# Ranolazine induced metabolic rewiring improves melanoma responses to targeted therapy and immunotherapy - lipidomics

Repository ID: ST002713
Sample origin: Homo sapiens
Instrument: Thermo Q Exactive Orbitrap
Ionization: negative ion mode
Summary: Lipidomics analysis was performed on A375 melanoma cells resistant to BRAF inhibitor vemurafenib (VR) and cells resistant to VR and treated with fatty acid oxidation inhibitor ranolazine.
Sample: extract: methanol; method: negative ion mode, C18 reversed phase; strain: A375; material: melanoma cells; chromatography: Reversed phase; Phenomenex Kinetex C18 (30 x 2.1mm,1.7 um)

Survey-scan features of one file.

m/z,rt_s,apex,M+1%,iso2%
1107.8390,216,1.0e5,95,-
156.2265,216,9.9e4,-,-
156.1113,216,9.2e4,-,-
158.8904,216,9.0e4,-,-
159.0020,216,7.7e4,-,-
914.7249,216,7.7e4,-,-
417.2502,216,5.2e4,-,-
727.5096,216,1.6e5,100,-
789.7714,216,9.6e4,-,-
161.7849,216,7.0e4,-,-
661.5368,216,6.4e4,-,-
1470.0423,217,1.1e5,74,-
605.4465,217,7.8e4,-,-
311.2962,217,7.3e4,-,-
311.1504,217,4.5e4,-,-
159.1178,218,9.2e4,-,-
728.5190,218,1.0e5,59,-
159.2297,218,6.6e4,-,-
944.7334,218,4.9e4,-,-
856.6826,219,1.0e5,-,-
1484.0568,219,8.1e4,-,-
479.4838,219,6.3e4,-,-
169.0975,219,1.4e5,-,-
153.1025,219,1.3e5,-,-
269.1511,219,1.3e5,-,-
286.1664,219,1.2e5,-,-
212.1290,219,1.2e5,-,-
214.1447,219,1.1e5,-,-
168.1022,219,1.1e5,-,-
223.1450,219,1.0e5,-,-
211.1085,219,1.0e5,-,-
157.0974,219,9.9e4,-,-
216.1239,219,9.7e4,-,-
183.1134,219,9.6e4,-,-
198.1132,219,9.6e4,-,-
152.0708,219,9.4e4,-,-
181.0977,219,9.0e4,-,-
228.1241,219,8.0e4,-,-
170.0816,219,7.8e4,-,-
150.0663,219,7.5e4,-,-
139.0867,219,7.5e4,-,-
167.0819,219,7.4e4,-,-
244.1556,219,7.3e4,-,-
172.0973,219,7.0e4,-,-
180.1024,219,6.9e4,-,-
288.1822,219,6.9e4,-,-
225.1244,219,6.9e4,-,-
163.0869,219,6.8e4,-,-
242.1764,219,6.7e4,-,-
210.1134,219,6.6e4,-,-
136.0758,219,6.4e4,-,-
131.0703,219,6.4e4,-,-
173.0813,219,6.4e4,-,-
187.1335,219,6.4e4,-,-
224.1291,219,6.3e4,-,-
197.1292,219,6.2e4,-,-
890.7239,219,6.2e4,-,-
207.1137,219,5.9e4,-,-
151.0868,219,5.9e4,-,-
156.1021,219,5.4e4,-,-
171.1132,219,5.3e4,-,-
221.1294,219,5.2e4,-,-
272.1509,219,5.1e4,-,-
194.1182,219,4.7e4,-,-
164.0709,219,4.7e4,-,-
148.0758,219,1.3e5,-,-
226.1447,219,9.9e4,-,-
209.1293,219,8.3e4,-,-
591.6095,220,1.5e5,39,-
932.7322,220,1.4e5,61,-
958.7492,220,1.4e5,74,-
660.5433,220,4.6e4,-,-
736.6838,220,1.2e5,44,-
737.6319,220,8.9e4,50,-
763.6471,220,8.6e4,-,-
694.6723,220,7.3e4,-,-
578.5973,220,6.6e4,-,-
1486.0738,220,4.2e4,-,-
801.8084,221,1.2e5,-,-
167.0900,221,4.5e4,-,-
823.5834,221,4.4e4,-,-
178.0981,221,3.4e4,-,-
802.8119,222,7.1e4,-,-
849.6006,222,3.8e4,-,-
619.6412,222,1.1e5,50,-
201.0253,222,2.8e4,-,-
873.8661,222,4.8e4,-,-
765.6629,223,7.9e4,-,-
739.6471,223,5.4e4,-,-
847.5836,223,4.3e4,-,-
791.6794,223,3.7e4,-,-
159.9782,223,3.2e4,-,-
633.6570,224,1.0e5,51,-
383.2449,224,2.9e4,-,-
843.8558,224,7.8e4,-,-
915.9141,225,3.4e4,-,-
533.3532,225,2.4e4,-,-
199.8048,225,4.5e4,-,-
767.6783,225,3.6e4,-,-
457.2818,225,3.1e4,-,-
